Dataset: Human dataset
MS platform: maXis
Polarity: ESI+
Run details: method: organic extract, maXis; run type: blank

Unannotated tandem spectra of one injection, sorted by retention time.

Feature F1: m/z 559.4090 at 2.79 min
mid [5-25%]: m/z 137.057, 221.978, 233.891, 246.028, 247.230, 259.999, 269.912, 270.955, 274.154, 303.075, 307.995, 383.036, 557.382
top [above 60% of base peak]: m/z 559.412

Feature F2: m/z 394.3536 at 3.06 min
low [below 5%]: m/z 160.986, 173.016, 174.992, 184.989, 189.009, 190.011, 195.068, 203.020, 209.086, 323.265
mid [5-25%]: m/z 115.967, 134.098, 322.258
top [above 60% of base peak]: m/z 394.352

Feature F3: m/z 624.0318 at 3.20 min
mid [5-25%]: m/z 477.988, 540.005, 558.014
top [above 60% of base peak]: m/z 622.028

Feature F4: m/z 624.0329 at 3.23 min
low [below 5%]: m/z 393.971, 558.015
mid [5-25%]: m/z 477.986, 540.005
top [above 60% of base peak]: m/z 622.029

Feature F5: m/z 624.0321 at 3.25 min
low [below 5%]: m/z 393.969, 475.991
mid [5-25%]: m/z 477.987, 540.005, 558.015
top [above 60% of base peak]: m/z 622.029

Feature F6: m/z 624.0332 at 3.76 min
low [below 5%]: m/z 477.989
mid [5-25%]: m/z 540.005
top [above 60% of base peak]: m/z 622.029

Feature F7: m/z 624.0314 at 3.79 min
low [below 5%]: m/z 558.015
mid [5-25%]: m/z 477.988, 540.005
top [above 60% of base peak]: m/z 622.029

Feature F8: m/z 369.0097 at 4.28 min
high [25-60%]: m/z 138.997, 226.894, 229.920, 248.979, 266.928, 274.933, 276.981, 280.808, 292.918, 311.950
top [above 60% of base peak]: m/z 247.930, 285.171, 288.985, 355.948

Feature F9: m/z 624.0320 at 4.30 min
low [below 5%]: m/z 477.988
mid [5-25%]: m/z 540.005
top [above 60% of base peak]: m/z 622.029

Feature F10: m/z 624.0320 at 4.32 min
low [below 5%]: m/z 558.014
mid [5-25%]: m/z 477.987, 540.005
top [above 60% of base peak]: m/z 622.029

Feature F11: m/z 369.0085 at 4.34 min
high [25-60%]: m/z 285.951, 293.833, 309.248, 330.952
top [above 60% of base peak]: m/z 229.925, 247.928, 285.990, 293.929, 297.991, 299.981, 311.950, 313.940, 353.952, 355.952

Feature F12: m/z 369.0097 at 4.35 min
high [25-60%]: m/z 125.991, 229.918, 245.928, 247.929, 249.899, 254.924, 286.981, 287.941, 288.985, 313.941, 332.931, 353.959, 355.951
top [above 60% of base peak]: m/z 271.928

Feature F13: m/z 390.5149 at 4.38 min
high [25-60%]: m/z 157.901, 249.927, 287.980, 298.980, 306.995, 328.001, 355.950
top [above 60% of base peak]: m/z 245.938, 247.935, 276.989, 307.991, 308.982, 313.943, 373.963

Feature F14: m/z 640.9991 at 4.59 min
mid [5-25%]: m/z 133.061, 191.959, 269.069, 306.969, 352.792, 405.719, 464.792, 469.953, 518.000, 519.006, 562.014, 582.009, 603.021
top [above 60% of base peak]: m/z 602.017

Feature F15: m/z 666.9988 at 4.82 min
low [below 5%]: m/z 415.966, 477.989
mid [5-25%]: m/z 540.000, 602.023, 623.030
top [above 60% of base peak]: m/z 622.027

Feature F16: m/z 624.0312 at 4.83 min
low [below 5%]: m/z 477.988, 558.015
mid [5-25%]: m/z 540.004
top [above 60% of base peak]: m/z 622.029

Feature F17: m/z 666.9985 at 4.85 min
low [below 5%]: m/z 582.018
mid [5-25%]: m/z 309.954, 477.983, 540.003, 558.013, 602.014, 623.031, 624.039
top [above 60% of base peak]: m/z 622.028

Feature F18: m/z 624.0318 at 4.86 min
low [below 5%]: m/z 558.014
mid [5-25%]: m/z 477.988, 540.004
top [above 60% of base peak]: m/z 622.029

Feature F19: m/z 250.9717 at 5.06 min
mid [5-25%]: m/z 113.964, 116.959, 117.960, 131.972, 135.971, 137.007, 162.921, 167.911, 177.016, 178.933, 185.141, 185.924
high [25-60%]: m/z 133.969
top [above 60% of base peak]: m/z 115.958

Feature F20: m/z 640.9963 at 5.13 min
mid [5-25%]: m/z 133.066, 159.971, 238.874, 311.173, 327.159, 332.933, 371.971, 394.969, 518.027, 531.172, 603.034, 622.027, 637.966
top [above 60% of base peak]: m/z 602.019

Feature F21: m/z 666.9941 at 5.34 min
mid [5-25%]: m/z 120.038, 372.688, 413.972, 415.973, 500.605, 539.994, 558.024, 603.036, 613.481, 621.819, 622.167, 623.035, 624.033
top [above 60% of base peak]: m/z 622.025

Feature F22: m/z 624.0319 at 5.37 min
low [below 5%]: m/z 558.015
mid [5-25%]: m/z 477.987, 540.004
top [above 60% of base peak]: m/z 622.029

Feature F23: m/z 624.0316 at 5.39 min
low [below 5%]: m/z 558.013
mid [5-25%]: m/z 477.988, 540.005
top [above 60% of base peak]: m/z 622.028

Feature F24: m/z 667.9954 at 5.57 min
low [below 5%]: m/z 101.072, 186.135, 477.381
mid [5-25%]: m/z 191.987, 223.131, 224.106, 270.117, 475.993, 540.010, 602.002, 602.040, 623.025, 624.037
top [above 60% of base peak]: m/z 622.028

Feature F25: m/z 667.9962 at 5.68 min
mid [5-25%]: m/z 135.029, 159.075, 170.004, 244.288, 470.212, 477.985, 478.987, 505.014, 532.066, 533.323, 540.001, 618.988, 623.025
top [above 60% of base peak]: m/z 622.028

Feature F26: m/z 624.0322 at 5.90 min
low [below 5%]: m/z 393.970, 558.014
mid [5-25%]: m/z 477.987, 540.005
top [above 60% of base peak]: m/z 622.028

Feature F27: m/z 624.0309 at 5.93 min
low [below 5%]: m/z 477.987, 558.014
mid [5-25%]: m/z 540.004
top [above 60% of base peak]: m/z 622.028

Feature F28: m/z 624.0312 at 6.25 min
low [below 5%]: m/z 558.014
mid [5-25%]: m/z 477.989, 540.004
top [above 60% of base peak]: m/z 622.029

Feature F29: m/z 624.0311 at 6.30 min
low [below 5%]: m/z 558.014
mid [5-25%]: m/z 477.988, 540.004
top [above 60% of base peak]: m/z 622.029

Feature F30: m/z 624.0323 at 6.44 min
low [below 5%]: m/z 393.970
mid [5-25%]: m/z 477.988, 540.005, 558.015
top [above 60% of base peak]: m/z 622.028

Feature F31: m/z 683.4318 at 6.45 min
mid [5-25%]: m/z 107.010, 149.020, 165.049, 225.068, 301.274, 330.212, 332.263, 359.206, 389.788, 545.753, 578.078, 622.042, 624.476
top [above 60% of base peak]: m/z 683.432

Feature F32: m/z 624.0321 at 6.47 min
mid [5-25%]: m/z 477.988, 540.005
top [above 60% of base peak]: m/z 622.028

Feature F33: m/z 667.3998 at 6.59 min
mid [5-25%]: m/z 187.007, 202.910, 312.002, 385.182, 394.666, 462.914, 481.386, 496.009, 540.011, 611.657, 623.033, 664.469
high [25-60%]: m/z 667.398
top [above 60% of base peak]: m/z 622.029

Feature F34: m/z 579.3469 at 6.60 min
mid [5-25%]: m/z 131.036, 155.035, 169.075, 181.067, 218.970, 233.095, 295.110, 301.145, 331.127, 418.828, 440.816, 470.156, 576.420
top [above 60% of base peak]: m/z 579.348

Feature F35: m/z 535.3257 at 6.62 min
mid [5-25%]: m/z 124.086, 169.017, 170.057, 192.043, 258.170, 287.142, 339.043, 346.998, 377.093, 393.075, 456.120, 470.190, 532.373
top [above 60% of base peak]: m/z 535.324

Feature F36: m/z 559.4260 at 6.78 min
mid [5-25%]: m/z 111.120, 146.912, 165.072, 219.179, 298.268, 306.825, 331.005, 353.015, 379.716, 422.337, 508.724, 517.246, 542.335
top [above 60% of base peak]: m/z 559.424

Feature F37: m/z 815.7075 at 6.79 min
low [below 5%]: m/z 815.716
mid [5-25%]: m/z 185.081, 352.292, 633.589, 634.590
top [above 60% of base peak]: m/z 184.076

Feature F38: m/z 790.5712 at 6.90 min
mid [5-25%]: m/z 146.913, 185.086, 247.252, 265.259, 334.815, 341.312, 355.313, 603.541, 604.549, 607.561
high [25-60%]: m/z 339.296, 606.565
top [above 60% of base peak]: m/z 184.077, 605.563

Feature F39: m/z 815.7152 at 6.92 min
low [below 5%]: m/z 125.001, 208.004, 295.301
mid [5-25%]: m/z 185.080, 633.594, 634.598
top [above 60% of base peak]: m/z 184.076

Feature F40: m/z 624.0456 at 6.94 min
mid [5-25%]: m/z 477.998, 540.016
top [above 60% of base peak]: m/z 622.042

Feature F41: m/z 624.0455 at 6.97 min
low [below 5%]: m/z 393.978
mid [5-25%]: m/z 477.998, 540.016, 558.025
top [above 60% of base peak]: m/z 622.041

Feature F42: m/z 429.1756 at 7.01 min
top [above 60% of base peak]: m/z 107.090, 163.974, 178.982, 185.013, 187.006, 207.129, 245.077, 306.938, 327.253, 346.200, 346.966, 381.230, 383.299, 384.298

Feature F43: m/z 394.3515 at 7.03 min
low [below 5%]: m/z 128.980, 142.994, 149.025, 157.015, 167.005, 187.153, 199.008, 204.052, 229.193
mid [5-25%]: m/z 134.098, 167.036, 175.006, 323.270
top [above 60% of base peak]: m/z 394.350

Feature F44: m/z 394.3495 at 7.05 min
low [below 5%]: m/z 115.055, 131.005, 135.104, 152.994, 156.976, 167.016, 174.993, 189.007, 261.095, 322.254, 323.260, 344.095
mid [5-25%]: m/z 134.098
top [above 60% of base peak]: m/z 394.350

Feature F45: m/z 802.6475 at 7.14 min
mid [5-25%]: m/z 95.089, 158.964, 185.084, 245.236, 265.258, 308.299, 328.809, 346.792, 619.569, 657.293, 679.084
high [25-60%]: m/z 662.628
top [above 60% of base peak]: m/z 184.076, 661.627

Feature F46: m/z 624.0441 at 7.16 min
low [below 5%]: m/z 393.978, 455.996
mid [5-25%]: m/z 477.996, 540.015, 558.026
top [above 60% of base peak]: m/z 622.040

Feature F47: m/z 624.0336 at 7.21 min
low [below 5%]: m/z 393.971, 475.993
mid [5-25%]: m/z 477.988, 540.005, 558.017
top [above 60% of base peak]: m/z 622.029

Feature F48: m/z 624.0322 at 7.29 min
low [below 5%]: m/z 393.970
mid [5-25%]: m/z 475.993, 477.989, 540.005
top [above 60% of base peak]: m/z 622.029

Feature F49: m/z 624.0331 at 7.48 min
low [below 5%]: m/z 393.969, 475.993, 558.016
mid [5-25%]: m/z 477.988, 540.005
top [above 60% of base peak]: m/z 622.029

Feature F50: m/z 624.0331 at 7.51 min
low [below 5%]: m/z 393.970
mid [5-25%]: m/z 477.988, 540.006, 558.017
top [above 60% of base peak]: m/z 622.029

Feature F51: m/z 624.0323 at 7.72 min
low [below 5%]: m/z 558.015
mid [5-25%]: m/z 477.989, 540.005
top [above 60% of base peak]: m/z 622.029

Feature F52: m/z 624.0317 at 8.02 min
low [below 5%]: m/z 558.015
mid [5-25%]: m/z 477.988, 540.004
top [above 60% of base peak]: m/z 622.028

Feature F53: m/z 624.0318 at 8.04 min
low [below 5%]: m/z 558.013
mid [5-25%]: m/z 477.988, 540.004
top [above 60% of base peak]: m/z 622.029

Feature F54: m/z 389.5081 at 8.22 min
high [25-60%]: m/z 144.962, 158.096, 280.812, 297.999, 299.999, 321.215, 328.001
top [above 60% of base peak]: m/z 98.962, 115.959, 213.864, 226.888, 246.867, 307.999, 373.961

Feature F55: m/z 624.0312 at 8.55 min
low [below 5%]: m/z 558.015
mid [5-25%]: m/z 477.987, 540.004
top [above 60% of base peak]: m/z 622.028

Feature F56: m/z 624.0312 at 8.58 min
low [below 5%]: m/z 558.014
mid [5-25%]: m/z 477.988, 540.004
top [above 60% of base peak]: m/z 622.029

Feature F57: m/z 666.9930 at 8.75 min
low [below 5%]: m/z 95.024
mid [5-25%]: m/z 413.975, 477.985, 540.002, 624.035
high [25-60%]: m/z 623.025
top [above 60% of base peak]: m/z 622.027

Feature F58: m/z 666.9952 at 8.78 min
low [below 5%]: m/z 269.999, 443.223, 455.979, 477.984
mid [5-25%]: m/z 393.974, 540.002, 558.013, 622.156, 623.026
top [above 60% of base peak]: m/z 622.027

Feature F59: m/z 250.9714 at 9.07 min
mid [5-25%]: m/z 116.962, 125.090, 132.977, 144.921, 149.093, 153.149, 165.918, 167.919, 172.930, 192.933, 207.056, 207.866
high [25-60%]: m/z 133.968
top [above 60% of base peak]: m/z 115.959

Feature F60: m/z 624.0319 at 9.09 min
mid [5-25%]: m/z 477.987, 540.005
top [above 60% of base peak]: m/z 622.029

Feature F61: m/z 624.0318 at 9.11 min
low [below 5%]: m/z 477.988, 558.014
mid [5-25%]: m/z 540.005
top [above 60% of base peak]: m/z 622.029

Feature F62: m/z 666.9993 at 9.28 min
mid [5-25%]: m/z 188.017, 292.914, 321.200, 345.812, 409.914, 457.978, 540.008, 541.008, 558.012, 562.018, 602.018, 603.030
high [25-60%]: m/z 623.031
top [above 60% of base peak]: m/z 622.025

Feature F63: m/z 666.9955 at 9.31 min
mid [5-25%]: m/z 319.166, 373.967, 396.964, 415.971, 476.005, 540.998, 556.489, 558.017, 593.951, 602.009, 623.023, 624.026
high [25-60%]: m/z 539.999
top [above 60% of base peak]: m/z 622.027

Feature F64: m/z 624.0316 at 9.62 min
low [below 5%]: m/z 477.987, 558.015
mid [5-25%]: m/z 540.005
top [above 60% of base peak]: m/z 622.029

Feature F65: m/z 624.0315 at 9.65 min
low [below 5%]: m/z 477.988, 558.014
mid [5-25%]: m/z 540.005
top [above 60% of base peak]: m/z 622.029

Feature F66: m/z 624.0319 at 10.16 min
low [below 5%]: m/z 393.970, 558.015
mid [5-25%]: m/z 477.988, 540.005
top [above 60% of base peak]: m/z 622.029

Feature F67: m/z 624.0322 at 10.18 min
low [below 5%]: m/z 475.992, 558.015
mid [5-25%]: m/z 477.988, 540.005
top [above 60% of base peak]: m/z 622.029

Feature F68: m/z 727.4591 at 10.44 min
mid [5-25%]: m/z 135.115, 149.096, 163.152, 184.077, 229.994, 264.983, 265.268, 285.179, 389.729, 413.282, 451.933, 507.770, 515.919
top [above 60% of base peak]: m/z 727.456

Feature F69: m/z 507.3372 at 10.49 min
mid [5-25%]: m/z 158.973, 203.021, 230.141, 242.965, 243.920, 255.067, 287.877, 304.768, 324.937, 335.127, 343.199, 371.178, 467.231
top [above 60% of base peak]: m/z 507.341

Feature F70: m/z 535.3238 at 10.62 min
mid [5-25%]: m/z 157.021, 158.007, 183.130, 190.994, 221.079, 256.198, 271.151, 314.158, 322.967, 343.226, 369.072, 406.754, 468.155
top [above 60% of base peak]: m/z 535.322

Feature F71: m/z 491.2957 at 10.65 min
mid [5-25%]: m/z 135.118, 158.968, 181.970, 193.052, 204.858, 209.153, 219.860, 237.125, 263.166, 341.179, 351.248, 365.161, 431.313
top [above 60% of base peak]: m/z 491.295

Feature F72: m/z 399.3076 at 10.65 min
mid [5-25%]: m/z 95.085, 116.973, 131.973, 149.983, 184.074, 187.013, 199.028, 311.942
high [25-60%]: m/z 115.964, 118.970, 133.970, 159.971, 397.290
top [above 60% of base peak]: m/z 399.307

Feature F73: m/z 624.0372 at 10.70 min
low [below 5%]: m/z 393.974
mid [5-25%]: m/z 477.992, 540.008, 558.018
top [above 60% of base peak]: m/z 622.033

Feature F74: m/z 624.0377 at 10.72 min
low [below 5%]: m/z 393.974, 558.020
mid [5-25%]: m/z 477.992, 540.010
top [above 60% of base peak]: m/z 622.035

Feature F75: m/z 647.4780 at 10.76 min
mid [5-25%]: m/z 147.119, 184.077, 184.887, 283.922, 295.093, 305.714, 331.188, 332.894, 352.222, 370.241, 397.214, 499.199, 610.711
top [above 60% of base peak]: m/z 647.479

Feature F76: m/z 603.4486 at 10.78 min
mid [5-25%]: m/z 98.100, 135.114, 162.059, 184.882, 240.124, 291.227, 301.145, 302.833, 302.957, 332.819, 349.229, 374.907, 551.225
top [above 60% of base peak]: m/z 603.446

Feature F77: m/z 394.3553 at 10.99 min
mid [5-25%]: m/z 111.049, 115.964, 116.976, 134.100, 154.017, 156.983, 170.999, 173.013, 185.018, 293.190, 322.259, 323.262, 353.181
top [above 60% of base peak]: m/z 394.355

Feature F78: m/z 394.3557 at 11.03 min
low [below 5%]: m/z 86.102, 134.055, 158.981, 174.998, 177.013, 185.017, 251.215, 263.210, 313.173, 324.275
mid [5-25%]: m/z 134.099, 158.997, 183.048
top [above 60% of base peak]: m/z 394.356

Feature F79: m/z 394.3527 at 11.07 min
low [below 5%]: m/z 156.982, 167.036, 170.998, 172.116, 173.011, 174.992, 189.009, 206.129, 322.257, 324.262, 327.706, 392.193
mid [5-25%]: m/z 134.099
top [above 60% of base peak]: m/z 394.353

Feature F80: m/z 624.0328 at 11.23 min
low [below 5%]: m/z 475.993
mid [5-25%]: m/z 393.969, 477.988, 540.005, 558.014
top [above 60% of base peak]: m/z 622.029

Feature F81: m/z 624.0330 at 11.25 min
low [below 5%]: m/z 393.970, 455.987, 558.016
mid [5-25%]: m/z 475.991, 477.989, 540.006
top [above 60% of base peak]: m/z 622.029

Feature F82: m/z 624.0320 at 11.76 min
low [below 5%]: m/z 558.015
mid [5-25%]: m/z 477.989, 540.005
top [above 60% of base peak]: m/z 622.029

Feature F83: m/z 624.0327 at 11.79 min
low [below 5%]: m/z 475.992, 558.014
mid [5-25%]: m/z 477.988, 540.005
top [above 60% of base peak]: m/z 622.029

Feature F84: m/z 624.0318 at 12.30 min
low [below 5%]: m/z 477.987, 558.015
mid [5-25%]: m/z 540.005
top [above 60% of base peak]: m/z 622.029

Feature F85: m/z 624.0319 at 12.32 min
low [below 5%]: m/z 477.987
mid [5-25%]: m/z 540.005
top [above 60% of base peak]: m/z 622.029

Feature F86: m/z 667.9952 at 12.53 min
low [below 5%]: m/z 415.957
mid [5-25%]: m/z 289.940, 477.995, 539.999, 623.027, 624.027
top [above 60% of base peak]: m/z 622.027

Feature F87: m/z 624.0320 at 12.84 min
low [below 5%]: m/z 477.988
mid [5-25%]: m/z 540.005
top [above 60% of base peak]: m/z 622.029

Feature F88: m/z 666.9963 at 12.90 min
low [below 5%]: m/z 517.992, 541.016, 582.006
mid [5-25%]: m/z 477.985, 540.006, 622.104, 623.030, 624.029
top [above 60% of base peak]: m/z 622.026

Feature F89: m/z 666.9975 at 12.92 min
low [below 5%]: m/z 413.977, 558.007, 624.027
mid [5-25%]: m/z 477.988, 540.004, 541.009, 623.031
top [above 60% of base peak]: m/z 622.026

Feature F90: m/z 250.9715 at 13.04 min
mid [5-25%]: m/z 67.050, 129.002, 131.972, 138.982, 151.976, 182.933, 185.927, 188.899, 191.945, 206.979, 234.070, 248.848
high [25-60%]: m/z 133.969
top [above 60% of base peak]: m/z 115.959

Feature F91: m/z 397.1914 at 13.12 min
mid [5-25%]: m/z 141.958, 245.935, 246.919, 252.933, 269.932, 287.945, 311.946, 316.984, 351.959, 373.966
high [25-60%]: m/z 133.968, 247.933, 393.971
top [above 60% of base peak]: m/z 115.959
